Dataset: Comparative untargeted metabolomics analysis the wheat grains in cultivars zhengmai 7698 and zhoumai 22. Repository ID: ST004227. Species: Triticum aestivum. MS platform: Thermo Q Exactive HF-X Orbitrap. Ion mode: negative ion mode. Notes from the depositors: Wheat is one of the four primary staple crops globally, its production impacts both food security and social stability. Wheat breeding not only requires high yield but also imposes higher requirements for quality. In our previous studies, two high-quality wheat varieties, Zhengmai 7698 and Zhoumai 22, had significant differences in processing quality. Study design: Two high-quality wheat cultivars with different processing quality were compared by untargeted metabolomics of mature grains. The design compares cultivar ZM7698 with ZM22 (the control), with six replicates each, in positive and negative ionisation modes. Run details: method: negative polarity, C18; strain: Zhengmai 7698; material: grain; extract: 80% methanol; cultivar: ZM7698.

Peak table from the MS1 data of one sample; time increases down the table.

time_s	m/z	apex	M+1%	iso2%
2	194.043	1.2e6	-	-
31	119.034	8.0e6	-	-
31	204.967	7.7e6	-	-
31	131.071	7.6e6	-	-
31	159.066	7.3e6	-	-
31	218.982	6.9e6	-	-
31	131.034	6.6e6	-	-
31	173.082	5.9e6	-	-
31	145.050	5.8e6	-	-
31	115.039	5.5e6	-	-
31	181.071	5.3e6	-	-
31	125.023	5.0e6	-	-
31	187.097	4.6e6	-	-
31	129.055	4.6e6	-	-
31	175.061	4.6e6	-	-
31	145.086	4.6e6	-	-
31	113.023	4.4e6	-	-
31	141.018	4.3e6	-	-
31	193.071	4.3e6	-	-
31	151.039	4.2e6	-	-
31	127.039	3.9e6	-	-
31	151.061	3.8e6	-	-
31	171.066	3.8e6	-	-
31	123.044	3.6e6	-	-
31	185.082	3.5e6	-	-
31	143.034	3.5e6	-	-
31	201.077	3.3e6	-	-
31	157.050	3.3e6	-	-
31	179.056	3.3e6	-	-
31	125.060	3.3e6	-	-
31	187.061	3.2e6	-	-
31	181.050	3.2e6	-	-
31	143.071	3.2e6	-	-
31	141.055	3.0e6	-	-
31	157.011	3.0e6	-	-
31	111.044	2.9e6	-	-
31	139.039	2.8e6	-	-
31	129.018	2.7e6	-	-
31	159.102	2.7e6	-	-
31	153.055	2.6e6	-	-
31	191.056	2.5e6	-	-
31	199.097	2.5e6	-	-
31	155.071	2.5e6	-	-
31	159.029	2.4e6	-	-
31	139.076	2.2e6	-	-
31	157.086	2.2e6	-	-
31	142.995	2.2e6	-	-
31	201.113	2.2e6	-	-
31	173.045	2.2e6	-	-
31	165.040	2.1e6	-	-
31	183.066	2.1e6	-	-
31	167.071	2.1e6	-	-
31	113.060	2.0e6	-	-
31	209.067	2.0e6	-	-
31	134.046	1.9e6	-	-
31	147.029	1.8e6	-	-
31	213.113	1.8e6	-	-
31	165.055	1.8e6	-	-
31	169.050	1.8e6	-	-
31	171.102	1.8e6	-	-
31	221.067	1.8e6	-	-
31	117.018	1.7e6	-	-
31	139.003	1.7e6	-	-
31	169.086	1.7e6	-	-
31	181.087	1.7e6	-	-
31	171.027	1.7e6	-	-
31	155.034	1.6e6	-	-
31	127.076	1.6e6	-	-
31	122.024	1.6e6	-	-
31	153.019	1.5e6	-	-
31	123.008	1.5e6	-	-
31	121.065	1.4e6	-	-
31	111.008	1.4e6	-	-
31	167.034	1.4e6	-	-
31	183.102	1.4e6	-	-
31	188.949	1.4e6	-	-
31	215.129	1.4e6	-	-
31	153.091	1.2e6	-	-
31	253.093	1.2e6	-	-
31	173.118	1.1e6	-	-
31	197.045	1.1e6	-	-
31	189.040	1.1e6	-	-
31	227.129	1.1e6	-	-
31	195.066	1.1e6	-	-
31	110.975	5.9e6	-	-
31	137.060	3.0e6	-	-
31	109.028	1.8e6	-	-
31	151.076	1.8e6	-	-
31	149.060	1.7e6	-	-
31	177.040	1.7e6	-	-
31	123.081	1.1e6	-	-
31	138.859	1.2e6	-	-
32	115.920	5.7e6	-	-
32	132.981	3.1e6	-	-
32	322.887	1.8e6	-	-
32	192.928	1.5e6	-	-
32	118.965	1.4e6	-	-
32	176.952	1.3e6	-	-
32	191.019	1.3e6	-	-
32	175.959	6.4e6	-	-
32	178.948	4.4e6	-	-
32	440.889	4.3e6	10	-
32	288.937	3.8e6	16	14
32	152.978	3.4e6	-	-
32	117.928	2.9e6	-	-
32	176.960	2.3e6	-	-
32	502.860	2.0e6	-	-
32	508.877	1.8e6	-	-
32	192.993	1.6e6	-	-
32	308.907	1.6e6	-	-
32	372.902	7.7e6	8	-
32	434.872	3.7e6	7	-
32	246.886	1.6e6	-	-
32	174.948	1.6e6	-	-
32	570.847	1.3e6	-	-
32	206.972	4.4e6	5	-
32	166.924	3.4e6	-	-
32	256.955	2.6e6	-	-
32	294.885	2.5e6	-	-
32	173.926	1.9e6	-	-
32	228.960	1.9e6	-	-
32	130.943	1.6e6	-	-
32	232.915	1.5e6	-	-
32	230.956	1.5e6	-	-
32	174.914	1.1e6	-	-
33	174.963	2.0e6	-	-
33	114.933	1.3e6	-	-
33	802.562	1.3e6	-	-
33	291.884	1.0e6	-	-
33	221.947	4.3e6	-	-
34	239.903	2.3e6	-	-
34	215.868	1.3e6	-	-
34	137.023	6.3e6	8	-
44	198.936	6.0e6	-	-
49	114.951	1.2e6	-	-
51	144.991	1.0e6	-	-
52	162.838	3.2e6	3	-
52	160.841	3.1e6	-	-
57	162.838	3.1e6	-	-
57	122.032	1.9e6	-	-
58	137.023	4.5e6	-	-
58	141.018	1.4e6	-	-
59	115.920	3.8e6	5	-
59	117.928	2.8e6	7	-
59	215.868	2.5e6	-	-
59	219.845	2.1e6	-	-
59	225.897	2.0e6	-	-
59	205.839	1.9e6	-	-
59	255.822	1.8e6	-	-
59	207.836	1.7e6	-	-
59	257.819	1.7e6	-	-
59	217.865	1.7e6	-	-
59	285.909	1.7e6	9	-
59	265.851	1.6e6	-	-
59	173.926	1.3e6	-	-
59	221.842	1.2e6	-	-
59	157.862	1.2e6	-	-
59	123.945	1.2e6	-	-
59	114.933	1.1e6	-	-
63	141.018	1.4e6	-	-
65	164.835	2.9e6	-	-
65	219.845	1.7e6	-	-
65	257.819	1.4e6	-	-
65	265.851	1.4e6	-	-
65	255.822	1.4e6	-	-
65	221.842	1.1e6	-	-
66	163.839	2.7e6	-	-
66	165.836	2.5e6	-	-
66	170.870	2.4e6	-	-
66	126.880	2.3e6	-	-
66	215.868	1.7e6	-	-
66	172.867	1.6e6	-	-
66	128.877	1.6e6	-	-
66	170.832	1.2e6	-	-
66	217.865	1.1e6	-	-
66	114.987	2.9e6	-	-
66	294.954	1.6e6	-	-
66	261.914	1.2e6	-	-
66	129.878	1.1e6	-	-
67	164.934	1.1e6	-	-
67	158.971	2.1e6	-	-
67	194.924	1.8e6	-	-
67	408.934	1.5e6	31	30
67	289.949	1.4e6	22	30
67	203.004	1.3e6	-	-
67	146.922	1.2e6	-	-
67	156.998	1.2e6	-	-
67	374.897	1.1e6	-	-
68	322.941	6.5e6	33	32
68	275.906	3.0e6	-	-
68	120.954	1.5e6	-	-
68	389.887	1.5e6	31	25
68	375.895	1.2e6	-	-
68	297.878	5.1e6	-	-
68	192.928	4.6e6	-	-
68	131.983	4.3e6	14	-
68	149.936	3.4e6	-	-
68	474.922	2.9e6	46	39
68	279.912	2.8e6	30	-
68	536.868	2.3e6	-	-
68	507.874	1.9e6	-	-
68	294.946	1.6e6	-	-
68	537.867	1.5e6	45	21
68	360.941	1.5e6	-	-
68	411.859	1.5e6	-	-
68	378.907	1.5e6	-	-
68	426.933	1.4e6	-	-
68	456.836	1.4e6	-	-
68	540.914	1.3e6	-	-
68	342.855	1.2e6	-	-
68	586.906	1.1e6	-	-
69	420.890	8.2e6	-	-
69	244.964	7.8e6	26	66
69	422.887	7.2e6	-	-
69	114.987	6.9e6	13	16
69	340.946	6.7e6	32	30
69	502.918	6.6e6	44	25
69	501.921	5.5e6	-	-
69	309.904	4.9e6	-	-
69	516.897	4.8e6	48	46
69	423.886	4.0e6	34	12
69	304.908	4.0e6	23	-
69	276.954	3.9e6	-	-
69	454.927	3.7e6	47	44
69	472.925	3.7e6	-	-
69	534.870	2.5e6	-	-
69	461.867	2.3e6	45	48
69	535.869	2.3e6	-	-
69	470.904	2.2e6	41	-
69	508.872	2.0e6	-	-
69	473.926	1.9e6	-	-
69	263.918	1.9e6	-	-
69	376.910	1.8e6	-	-
69	278.915	1.7e6	-	-
69	436.867	1.7e6	-	-
69	357.890	1.6e6	-	-
69	358.945	1.5e6	-	-
69	310.901	1.5e6	-	-
69	341.857	1.4e6	-	-
69	455.838	1.4e6	-	-
69	266.925	1.3e6	-	-
69	506.874	1.2e6	-	-
69	509.871	1.2e6	-	-
69	322.887	1.2e6	-	-
69	614.900	1.1e6	52	71
69	588.905	1.1e6	-	-
69	551.846	1.1e6	-	-
69	393.892	1.0e6	-	-
70	437.865	2.6e6	38	20
70	418.891	2.1e6	33	-
70	188.989	1.3e6	-	-
70	270.980	1.3e6	27	42
70	303.912	1.1e6	-	-
70	299.875	2.5e6	-	-
70	323.885	2.3e6	-	-
70	278.907	1.3e6	-	-
71	373.059	1.7e6	-	-
71	206.972	7.9e6	-	-
71	424.908	4.4e6	-	-
71	180.973	4.3e6	-	-
71	356.922	4.3e6	35	31
71	259.079	4.1e6	-	-
71	372.898	1.4e6	-	-
71	443.881	1.3e6	-	-
71	152.978	1.1e6	-	-
71	510.869	1.0e6	-	-
71	158.993	1.0e6	-	-
72	310.927	5.8e6	-	-
72	524.844	3.5e6	40	50
72	478.850	2.7e6	-	-
72	258.917	2.3e6	-	-
72	277.888	1.6e6	-	-
72	399.046	1.3e6	-	-
72	222.037	1.1e6	-	-
72	494.825	7.6e6	-	-
72	662.748	6.6e6	21	63
72	578.786	6.5e6	-	-
72	746.710	4.8e6	-	-
72	445.811	4.5e6	-	-
72	830.671	4.1e6	-	-
72	748.708	3.6e6	-	-
72	361.850	3.5e6	-	-
72	832.670	3.3e6	-	-
72	580.784	3.2e6	-	-
72	426.840	3.0e6	-	-
72	496.823	2.9e6	-	-
72	646.774	2.6e6	-	-
72	914.633	2.5e6	-	-
72	562.812	2.3e6	-	-
72	916.632	2.3e6	-	-
72	444.813	2.2e6	-	-
72	342.879	2.2e6	-	-
72	510.802	1.7e6	-	-
72	360.852	1.5e6	-	-
72	145.097	1.5e6	-	-
72	414.858	1.4e6	-	-
72	594.764	1.4e6	-	-
72	442.813	1.2e6	-	-
72	264.935	1.1e6	-	-
72	428.839	1.0e6	-	-
73	196.946	3.2e6	-	-
73	768.704	2.3e6	-	-
73	684.742	2.1e6	-	-
73	516.819	2.0e6	-	-
73	600.781	2.0e6	-	-
73	852.665	1.8e6	-	-
73	348.896	1.8e6	-	-
73	432.857	1.5e6	-	-
73	788.676	1.5e6	-	-
73	936.624	1.4e6	-	-
73	854.664	1.1e6	-	-
74	1052.535	6.3e6	42	98
74	804.649	5.6e6	-	-
74	952.600	5.3e6	38	80
74	888.610	5.0e6	-	-
74	720.687	4.9e6	-	-
74	636.725	4.9e6	-	-
74	1138.494	4.7e6	-	-
74	552.764	4.3e6	-	-
74	843.632	4.3e6	79	-
74	1136.495	3.7e6	-	-
74	1036.561	3.6e6	-	-
74	1038.560	3.5e6	-	-
74	759.670	3.5e6	63	-
74	972.571	3.4e6	-	-
74	877.625	3.3e6	-	-
74	927.592	3.2e6	90	-
74	835.644	3.2e6	-	-
74	468.802	3.0e6	-	-
74	842.631	2.8e6	-	-
74	793.664	2.8e6	58	-
74	384.840	2.5e6	-	-
74	919.605	2.5e6	-	-
74	1056.532	2.5e6	-	-
74	214.919	2.5e6	-	-
74	1120.523	2.4e6	-	-
74	792.664	2.3e6	-	-
74	1122.521	2.3e6	-	-
74	751.682	2.2e6	-	-
74	834.643	2.2e6	-	-
74	758.671	2.1e6	-	-
74	1220.456	1.9e6	-	-
74	282.906	1.6e6	-	-
74	750.680	1.5e6	-	-
74	238.023	1.4e6	-	-
74	584.944	1.1e6	-	-
74	129.962	3.4e6	-	-
74	424.989	3.1e6	-	-
74	508.950	2.9e6	-	-
74	592.912	2.5e6	-	-
74	341.027	1.8e6	-	-
74	192.017	1.4e6	-	-
74	300.878	1.2e6	-	-
75	538.738	8.0e6	-	-
75	454.777	7.3e6	-	-
75	622.700	7.2e6	-	-
75	118.929	7.0e6	-	-
75	372.813	6.5e6	-	-
75	555.038	6.4e6	-	-
75	540.736	6.2e6	-	-
75	382.931	6.2e6	-	-
75	257.066	5.9e6	-	-
75	706.661	5.7e6	-	-
75	708.659	5.5e6	-	-
75	288.851	5.4e6	-	-
75	624.698	5.2e6	-	-
75	790.622	4.3e6	-	-
75	792.621	4.0e6	-	-
75	639.000	3.9e6	-	-
75	876.582	3.3e6	-	-
75	874.584	2.6e6	-	-
75	425.071	2.1e6	-	-
75	690.688	2.0e6	-	-
75	606.726	1.9e6	-	-
75	710.657	1.9e6	-	-
75	455.102	1.3e6	-	-
75	794.706	1.2e6	-	-
75	156.077	1.0e6	-	-
75	108.901	6.8e6	-	-
75	343.114	5.5e6	-	-
75	120.927	5.3e6	-	-
75	438.803	2.5e6	-	-
75	522.764	2.0e6	-	-
75	341.085	1.4e6	-	-
75	450.919	1.1e6	-	-
76	301.056	6.8e6	-	-
76	247.037	3.6e6	-	-
76	342.726	3.4e6	-	-
76	534.980	2.9e6	-	-
76	266.796	2.7e6	-	-
76	536.977	2.3e6	-	-
76	524.851	1.8e6	-	-
76	249.034	1.3e6	-	-
76	448.921	1.3e6	-	-
76	674.711	1.1e6	-	-
77	330.700	8.1e6	-	-
77	258.764	6.6e6	-	-
77	354.841	6.0e6	-	-
77	278.911	5.4e6	-	-
77	428.774	5.3e6	-	-
